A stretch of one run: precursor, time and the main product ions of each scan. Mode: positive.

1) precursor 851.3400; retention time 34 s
689.145 100
791.181 99
671.170 76
527.151 56
509.127 51
792.283 26
690.164 19
672.157 15
833.147 13
347.087 12

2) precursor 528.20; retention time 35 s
365.185 100
467.163 78
347.172 77
509.097 27
468.129 16
366.143 12
348.128 10
510.132 7
437.132 6
407.150 4

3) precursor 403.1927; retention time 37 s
385.109 100
224.925 60
266.995 45
180.878 34
386.148 26
384.338 25
164.902 21
393.933 19
288.147 17
375.045 15

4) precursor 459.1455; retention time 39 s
441.109 100
440.165 94
423.071 63
449.471 33
374.891 27
353.211 25
384.117 23
240.992 23
442.224 20
366.072 20

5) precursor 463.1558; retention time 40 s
445.146 100
444.175 70
353.317 57
453.476 32
240.968 31
245.109 27
403.067 14
427.271 13
419.137 13
446.112 13

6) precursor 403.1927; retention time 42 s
385.140 100
224.966 61
267.015 42
384.444 35
180.894 31
386.170 28
164.941 20
357.040 17
288.180 17
374.958 16

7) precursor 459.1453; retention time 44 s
441.109 100
440.118 91
423.044 63
240.958 35
449.510 25
353.212 24
384.177 21
374.946 21
450.406 21
245.066 20

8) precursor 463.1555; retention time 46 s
445.106 100
444.113 75
353.284 70
245.082 26
453.508 25
241.081 22
403.070 16
454.458 15
419.166 15
417.049 14

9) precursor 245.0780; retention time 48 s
227.067 100
217.035 28
112.854 19
236.212 15
228.020 13
214.232 11
157.101 11
107.144 10
155.020 9
172.924 9

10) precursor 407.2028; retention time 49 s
389.112 100
211.923 30
347.129 20
361.060 18
363.076 16
388.422 16
245.116 13
213.046 11
349.103 10
390.094 8

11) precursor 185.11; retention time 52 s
167.006 100
168.113 87
156.945 79
122.962 79
112.033 54
140.047 25
155.068 25
148.997 17
140.829 12
110.981 12

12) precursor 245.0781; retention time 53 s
227.174 100
217.058 96
236.211 60
228.100 57
183.789 22
226.203 17
125.007 16
188.903 15
185.150 15
112.940 13

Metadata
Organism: Aspergillus flavus + Ralstonia solanacearum
Mass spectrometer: LTQ FT
Extract: acetonitrile:water
Treatment: co-culture side-by-side
Strain: K60-1
Dataset: Peanut Pathogen Interactions
